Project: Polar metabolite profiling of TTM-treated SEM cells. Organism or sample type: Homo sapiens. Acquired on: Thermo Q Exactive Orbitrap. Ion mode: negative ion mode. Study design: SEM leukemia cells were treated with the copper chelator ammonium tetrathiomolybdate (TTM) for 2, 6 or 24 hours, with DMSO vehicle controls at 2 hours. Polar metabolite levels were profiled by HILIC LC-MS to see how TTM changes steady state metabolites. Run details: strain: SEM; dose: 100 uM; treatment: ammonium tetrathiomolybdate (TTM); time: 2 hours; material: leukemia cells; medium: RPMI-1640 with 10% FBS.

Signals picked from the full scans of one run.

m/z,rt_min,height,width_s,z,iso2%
135.945,0.45,6.1e5,141,-,-
166.054,0.77,2.8e6,47,-,-
138.019,0.87,8.4e5,30,-,-
272.883,1.27,2.2e6,69,-,-
273.882,1.27,4.8e5,69,-,-
350.860,1.27,2.4e5,74,-,-
116.928,1.29,1.7e6,80,-,-
195.905,1.29,8.4e5,65,-,-
192.911,1.29,2.5e5,61,-,-
170.997,1.29,2.3e5,55,-,-
196.903,1.29,2.1e5,63,-,-
812.547,1.35,5.5e5,14,1,-
814.562,1.35,3.4e5,15,1,-
717.300,1.35,2.0e5,13,-,-
887.567,1.37,2.9e6,12,1,26
484.305,1.37,1.7e6,12,1,-
834.530,1.37,1.4e6,13,1,-
748.531,1.37,1.4e6,18,1,-
861.553,1.37,1.3e6,13,1,-
747.519,1.37,1.1e6,10,-,-
863.568,1.37,1.1e6,14,1,15
786.532,1.37,1.1e6,13,1,-
836.547,1.37,1.0e6,10,1,24
865.506,1.37,8.7e5,9,1,27
760.517,1.37,8.7e5,16,1,31
819.520,1.37,8.1e5,9,1,-
626.272,1.37,7.7e5,14,1,-
775.552,1.37,7.7e5,15,-,-
774.545,1.37,7.3e5,14,-,-
434.308,1.37,6.9e5,13,1,-
810.531,1.37,5.4e5,13,1,-
534.301,1.37,5.2e5,13,1,-
773.536,1.37,4.8e5,10,-,-
911.567,1.37,4.6e5,9,1,-
909.552,1.37,4.1e5,10,1,-
134.894,1.37,3.4e5,17,-,-
859.537,1.37,3.4e5,12,1,-
393.768,1.37,3.1e5,10,2,-
945.358,1.37,3.0e5,12,1,28
833.519,1.37,2.7e5,12,-,-
961.335,1.37,2.4e5,8,1,-
456.273,1.37,2.4e5,9,-,-
326.270,1.37,2.2e5,6,-,-
738.509,1.37,2.0e5,8,-,-
312.290,1.39,1.6e6,9,1,-
883.537,1.39,1.2e6,12,1,-
284.259,1.39,1.2e6,12,1,-
165.040,1.39,8.9e5,13,-,-
473.281,1.39,6.8e5,17,-,-
536.504,1.39,6.8e5,12,1,-
328.285,1.39,6.1e5,8,1,-
599.500,1.39,5.4e5,8,1,-
282.280,1.39,5.1e5,8,-,-
761.552,1.39,2.8e5,9,-,-
828.577,1.39,2.1e5,6,-,-
766.543,1.41,1.3e6,39,1,-
764.525,1.41,1.0e6,20,1,-
339.199,1.41,8.0e5,18,-,-
776.559,1.41,6.3e5,17,-,-
802.562,1.41,4.2e5,23,1,-
313.078,1.41,3.9e5,13,-,-
724.529,1.41,3.9e5,37,-,-
720.498,1.41,3.3e5,24,-,-
697.293,1.41,2.8e5,9,-,-
463.264,1.41,2.6e5,12,2,-
721.504,1.41,2.5e5,7,-,-
750.548,1.43,1.4e6,41,1,-
868.574,1.43,1.0e6,23,1,-
722.515,1.43,9.8e5,20,1,-
746.513,1.43,5.6e5,22,-,-
699.563,1.43,4.1e5,23,-,-
421.226,1.43,4.1e5,12,-,-
313.238,1.43,3.7e5,21,-,-
714.509,1.43,3.2e5,30,-,-
575.994,1.43,2.4e5,8,-,-
816.540,1.43,2.2e5,8,-,-
325.184,1.45,3.0e6,16,1,-
792.542,1.45,2.9e6,31,1,-
818.557,1.45,2.3e6,28,-,-
284.267,1.45,1.2e6,23,-,-
870.589,1.45,1.0e6,29,-,-
752.562,1.45,7.4e5,59,-,-
892.573,1.45,5.9e5,15,1,-
872.604,1.45,4.6e5,38,1,-
282.251,1.45,4.5e5,14,-,-
388.155,1.45,3.8e5,18,-,-
740.525,1.45,3.2e5,14,1,-
791.545,1.45,2.6e5,15,-,-
728.561,1.45,2.5e5,9,-,-
856.609,1.45,2.4e5,6,-,-
533.311,1.45,2.2e5,8,-,-
251.165,1.47,1.6e6,21,1,-
866.558,1.47,5.9e5,15,1,-
311.168,1.49,3.6e6,17,1,8
742.541,1.49,1.5e6,43,1,-
764.566,1.49,1.1e6,36,1,-
842.559,1.49,7.3e5,17,1,-
447.133,1.49,7.0e5,17,-,-
894.588,1.49,6.7e5,23,1,-
361.132,1.49,5.9e5,10,-,-
778.563,1.49,5.2e5,35,-,-
616.472,1.49,3.9e5,31,-,-
340.203,1.49,3.8e5,8,-,-
268.982,1.49,3.3e5,14,-,-
717.529,1.49,2.9e5,10,-,-
777.564,1.49,2.4e5,15,-,-
94.068,1.49,2.1e5,9,-,-
875.622,1.49,2.1e5,10,-,-
297.153,1.51,1.6e6,13,1,-
522.920,1.51,1.5e6,33,1,-
798.250,1.51,1.2e6,11,1,29
185.968,1.51,8.1e5,30,-,-
698.560,1.51,7.3e5,14,-,-
334.000,1.51,5.6e5,15,-,-
794.552,1.51,5.5e5,37,-,-
860.612,1.51,5.3e5,10,-,-
298.942,1.51,4.8e5,9,-,-
700.530,1.51,4.7e5,60,-,-
179.017,1.51,4.3e5,13,-,-
528.271,1.51,3.8e5,16,-,-
486.939,1.51,3.7e5,22,-,-
840.542,1.51,3.0e5,11,-,-
108.003,1.51,3.0e5,14,-,-
341.179,1.51,2.6e5,26,-,-
762.554,1.51,2.5e5,11,-,-
276.987,1.52,2.4e6,17,1,10
180.012,1.52,2.1e6,11,-,-
281.248,1.52,1.9e6,22,-,-
420.032,1.52,1.7e6,16,1,-
260.992,1.52,1.3e6,21,1,-
844.574,1.52,9.0e5,30,1,-
878.973,1.52,7.7e5,10,1,-
94.112,1.52,7.3e5,13,-,-
331.139,1.52,6.7e5,6,-,-
105.751,1.52,6.7e5,17,-,-
168.966,1.52,6.7e5,17,-,-
94.753,1.52,5.8e5,17,-,-
388.060,1.52,5.7e5,13,-,-
369.980,1.52,5.7e5,9,-,-
337.012,1.52,5.4e5,13,-,-
341.060,1.52,5.4e5,10,-,-
94.225,1.52,4.5e5,13,-,-
107.991,1.52,4.2e5,17,-,-
230.994,1.52,3.8e5,14,-,-
214.000,1.52,3.5e5,11,-,-
253.217,1.52,3.3e5,17,-,-
135.986,1.52,3.3e5,21,-,-
850.611,1.52,3.3e5,37,-,-
699.498,1.52,3.2e5,36,-,-
832.572,1.52,3.1e5,23,-,-
94.224,1.52,2.7e5,14,-,-
769.561,1.52,2.6e5,14,-,-
394.024,1.52,2.3e5,30,-,-
381.228,1.52,2.3e5,15,-,-
673.483,1.52,2.3e5,14,-,-
91.731,1.52,2.0e5,18,-,-
391.023,1.54,2.1e6,14,1,-
848.605,1.54,2.1e6,73,-,-
275.979,1.54,2.0e6,16,-,-
224.002,1.54,1.4e6,16,-,-
94.114,1.54,1.2e6,11,-,-
822.580,1.54,7.4e5,45,-,-
815.029,1.54,7.2e5,14,-,-
832.985,1.54,6.1e5,11,-,-
227.016,1.54,6.0e5,18,-,-
871.592,1.54,5.5e5,16,-,-
257.989,1.54,5.4e5,13,-,-
363.977,1.54,4.8e5,25,-,-
154.993,1.54,3.7e5,11,-,-
327.163,1.54,2.8e5,15,-,-
137.940,1.54,2.5e5,163,-,-
152.988,1.56,3.2e6,18,-,-
408.980,1.56,3.1e6,16,1,25
763.564,1.56,2.3e6,38,-,-
819.560,1.56,1.4e6,23,-,-
259.118,1.56,9.7e5,14,-,-
259.984,1.56,9.0e5,17,-,-
227.201,1.56,8.1e5,24,-,-
101.061,1.56,7.8e5,18,-,-
241.217,1.56,5.6e5,16,-,-
426.986,1.56,5.6e5,15,-,-
290.990,1.56,4.2e5,16,-,-
806.557,1.56,3.7e5,26,1,-
277.144,1.56,3.5e5,26,-,-
373.991,1.56,3.2e5,10,-,-
289.023,1.56,2.9e5,13,-,-
351.217,1.56,2.9e5,35,-,-
201.981,1.56,2.1e5,86,-,-
316.010,1.56,2.0e5,15,-,-
239.128,1.58,9.7e5,16,-,-
506.977,1.58,7.8e5,16,-,-
195.139,1.58,7.4e5,16,-,-
382.997,1.58,6.5e5,17,-,-
151.981,1.58,5.9e5,11,-,-
225.149,1.58,5.4e5,15,-,-
205.159,1.58,5.0e5,24,-,-
582.341,1.58,4.5e5,25,-,-
182.028,1.58,4.4e5,11,-,-
503.972,1.58,4.2e5,11,-,-
861.615,1.58,4.1e5,14,-,-
